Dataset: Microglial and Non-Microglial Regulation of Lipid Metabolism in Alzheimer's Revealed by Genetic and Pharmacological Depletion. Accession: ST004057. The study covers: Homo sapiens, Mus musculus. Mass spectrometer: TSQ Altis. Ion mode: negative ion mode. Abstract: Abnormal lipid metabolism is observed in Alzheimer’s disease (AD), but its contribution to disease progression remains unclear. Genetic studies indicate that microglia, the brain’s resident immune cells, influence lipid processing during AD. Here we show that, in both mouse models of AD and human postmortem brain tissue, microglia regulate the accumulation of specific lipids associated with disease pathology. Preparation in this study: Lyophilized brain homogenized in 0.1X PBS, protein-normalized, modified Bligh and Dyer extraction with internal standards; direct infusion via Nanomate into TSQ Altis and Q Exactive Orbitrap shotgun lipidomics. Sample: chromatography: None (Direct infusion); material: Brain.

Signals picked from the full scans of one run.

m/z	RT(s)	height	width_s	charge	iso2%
758.4	25	8.0e4	8	-	-
739.4	25	7.7e4	20	-	-
944.6	25	7.5e4	27	-	-
640.8	25	7.5e4	14	-	-
652.7	25	6.8e4	15	-	-
804.3	25	6.8e4	13	-	-
826.1	25	6.6e4	6	-	-
671.4	25	6.3e4	21	-	-
680.9	25	6.2e4	12	-	-
645.8	25	6.0e4	13	-	-
656.4	25	6.0e4	7	-	-
981.3	25	5.8e4	10	1	-
879.8	25	5.7e4	6	-	-
697.3	25	5.7e4	34	-	-
610.7	25	5.4e4	5	-	-
635.2	25	5.0e4	5	-	-
986.1	25	3.7e4	13	-	-
927.2	25	3.0e4	6	-	-
692.9	26	9.0e4	17	-	-
617.9	26	7.7e4	10	-	-
988.7	26	7.6e4	4	-	-
702.9	26	7.3e4	9	-	-
626.6	26	6.4e4	22	-	-
949.2	26	6.0e4	4	-	-
641.2	26	5.7e4	22	-	-
707.7	26	5.3e4	15	-	-
612.5	26	5.0e4	4	-	-
627.5	26	4.6e4	14	-	-
936.2	26	4.4e4	19	1	-
956.8	26	4.0e4	9	-	-
855.0	26	3.9e4	5	-	-
924.5	26	8.5e4	8	-	-
617.3	26	6.4e4	9	-	-
707.3	26	6.2e4	26	-	-
896.3	26	6.0e4	22	-	-
832.9	26	5.9e4	15	-	-
907.2	26	5.9e4	13	-	-
961.7	26	5.4e4	16	-	-
996.9	26	5.3e4	9	-	-
890.8	26	5.1e4	13	-	-
908.6	26	4.8e4	15	-	-
947.6	26	4.4e4	14	-	-
985.0	26	3.7e4	14	-	-
676.1	27	6.9e4	27	-	-
757.2	27	6.6e4	10	-	-
651.7	27	6.2e4	5	-	-
653.2	27	5.8e4	11	-	-
872.1	27	5.4e4	22	-	-
870.8	27	5.2e4	21	-	-
802.0	27	4.2e4	12	-	-
952.0	27	4.0e4	8	-	-
620.3	28	7.2e4	6	-	-
860.6	28	7.0e4	11	-	-
827.0	28	6.4e4	17	-	-
609.0	28	5.3e4	26	-	-
909.6	28	5.2e4	6	-	-
704.9	28	4.9e4	9	-	-
998.3	28	4.6e4	19	-	-
879.1	28	4.6e4	21	-	-
989.7	28	4.4e4	14	-	-
913.1	28	4.4e4	18	-	-
895.8	28	3.6e4	14	-	-
900.1	29	6.8e4	9	-	-
668.9	29	6.6e4	6	-	-
712.1	29	5.7e4	7	-	-
648.9	29	5.6e4	13	-	-
696.2	29	5.3e4	23	-	-
928.2	29	5.1e4	9	-	-
960.7	29	4.9e4	18	-	-
923.6	29	4.6e4	6	-	-
920.5	29	4.4e4	6	-	-
979.2	29	4.1e4	23	-	-
972.5	29	4.0e4	9	-	-
685.8	30	1.1e5	5	-	-
701.8	30	8.6e4	9	-	-
635.7	30	7.2e4	11	-	-
692.5	30	6.9e4	6	-	-
781.4	30	6.6e4	20	-	-
689.7	30	6.3e4	6	-	-
643.5	30	6.2e4	4	-	-
869.1	30	5.4e4	3	-	-
919.6	30	4.2e4	12	-	-
742.8	30	9.5e4	19	-	-
917.4	30	7.6e4	10	-	-
662.2	30	6.5e4	3	-	-
691.2	30	6.2e4	29	-	-
852.0	30	5.9e4	5	-	-
932.0	30	5.4e4	8	-	-
859.9	30	5.0e4	5	-	-
982.6	30	4.9e4	3	-	-
975.4	30	4.5e4	13	-	-
680.2	31	8.8e4	12	-	-
735.9	31	7.3e4	18	-	-
947.2	31	7.1e4	6	-	-
799.9	31	6.7e4	24	-	-
719.6	31	6.5e4	15	-	-
695.3	31	6.4e4	20	-	-
905.7	31	5.8e4	8	-	-
786.0	31	5.6e4	4	-	-
654.2	31	5.3e4	10	-	-
929.1	31	5.2e4	15	-	-
664.5	31	5.2e4	14	-	-
957.0	31	4.6e4	5	-	-
734.8	31	3.2e4	6	-	-
716.2	32	9.7e4	6	-	-
943.0	32	7.6e4	8	-	-
608.0	32	6.1e4	8	-	-
869.6	32	5.7e4	31	-	-
624.4	32	5.3e4	4	-	-
948.6	32	5.0e4	15	-	-
994.5	32	4.8e4	10	-	-
600.2	32	4.2e4	6	-	-
933.7	32	3.6e4	9	-	-
717.2	33	8.0e4	13	-	-
849.3	33	7.7e4	11	-	-
623.2	33	7.7e4	8	-	-
740.5	33	6.8e4	22	-	-
848.1	33	6.7e4	8	-	-
858.9	33	6.6e4	13	-	-
799.0	33	6.3e4	15	-	-
605.6	33	6.0e4	8	-	-
817.0	33	5.9e4	6	-	-
915.4	33	5.6e4	9	-	-
917.8	33	5.3e4	6	-	-
942.6	33	3.8e4	6	-	-
787.5	34	1.0e5	18	-	-
754.2	34	9.8e4	4	-	-
804.5	34	9.3e4	28	-	-
783.5	34	8.9e4	25	-	-
655.3	34	8.3e4	12	-	-
784.6	34	7.7e4	22	-	-
631.5	34	7.5e4	7	-	-
626.1	34	7.3e4	18	-	-
637.2	34	7.2e4	28	-	-
634.3	34	6.6e4	20	-	-
673.4	34	6.6e4	10	-	-
870.4	34	6.6e4	32	-	-
658.1	34	6.5e4	5	-	-
614.3	34	6.4e4	18	-	-
875.5	34	6.2e4	28	-	-
801.1	34	5.5e4	12	-	-
904.7	34	5.4e4	6	-	-
940.6	34	5.2e4	6	-	-
918.7	34	5.0e4	14	-	-
984.4	34	4.8e4	17	-	-
996.4	34	4.5e4	18	1	-
932.7	34	3.7e4	4	-	-
603.0	34	7.9e4	16	-	-
876.8	34	7.9e4	10	-	-
705.2	34	7.3e4	23	-	-
867.7	34	6.9e4	12	-	-
672.6	34	6.8e4	5	-	-
889.0	34	6.4e4	8	-	-
629.9	34	6.3e4	20	-	-
884.9	34	6.0e4	7	-	-
962.4	34	5.9e4	14	-	-
973.4	34	5.3e4	9	-	-
639.8	34	5.2e4	15	-	-
828.1	34	5.0e4	7	-	-
966.5	34	5.0e4	9	-	-
935.4	34	4.9e4	11	-	-
953.3	34	3.8e4	4	-	-
897.6	34	3.7e4	7	-	-
856.3	35	8.6e4	31	-	-
724.9	35	7.9e4	6	-	-
677.8	35	7.7e4	6	-	-
800.6	35	7.6e4	12	1	-
831.6	35	6.9e4	14	-	-
657.4	35	6.9e4	24	-	-
899.3	35	6.4e4	17	1	-
639.1	35	6.2e4	10	-	-
974.4	35	6.0e4	8	-	-
968.0	35	5.2e4	6	-	-
653.5	35	4.9e4	3	-	-
691.6	35	4.8e4	18	-	-
823.3	35	4.8e4	7	-	-
913.0	35	4.6e4	7	-	-
930.1	35	4.3e4	6	-	-
951.6	35	3.7e4	13	-	-
901.3	36	9.6e4	6	1	-
660.0	36	8.2e4	14	-	-
736.4	36	7.5e4	25	-	-
739.1	36	7.5e4	4	-	-
608.5	36	7.4e4	7	-	-
964.3	36	7.3e4	12	-	-
802.5	36	7.3e4	21	1	-
803.8	36	7.1e4	14	-	-
927.2	36	6.8e4	4	-	-
868.3	36	6.6e4	9	-	-
665.9	36	6.5e4	10	-	-
993.6	36	6.3e4	6	-	-
712.4	36	6.1e4	13	-	-
663.5	36	5.6e4	9	-	-
898.8	36	5.4e4	10	-	-
995.5	36	5.3e4	7	-	-
916.9	36	5.3e4	13	-	-
647.8	36	4.9e4	26	-	-
656.7	36	4.7e4	14	-	-
999.4	36	4.6e4	21	-	-
982.1	36	4.5e4	6	-	-
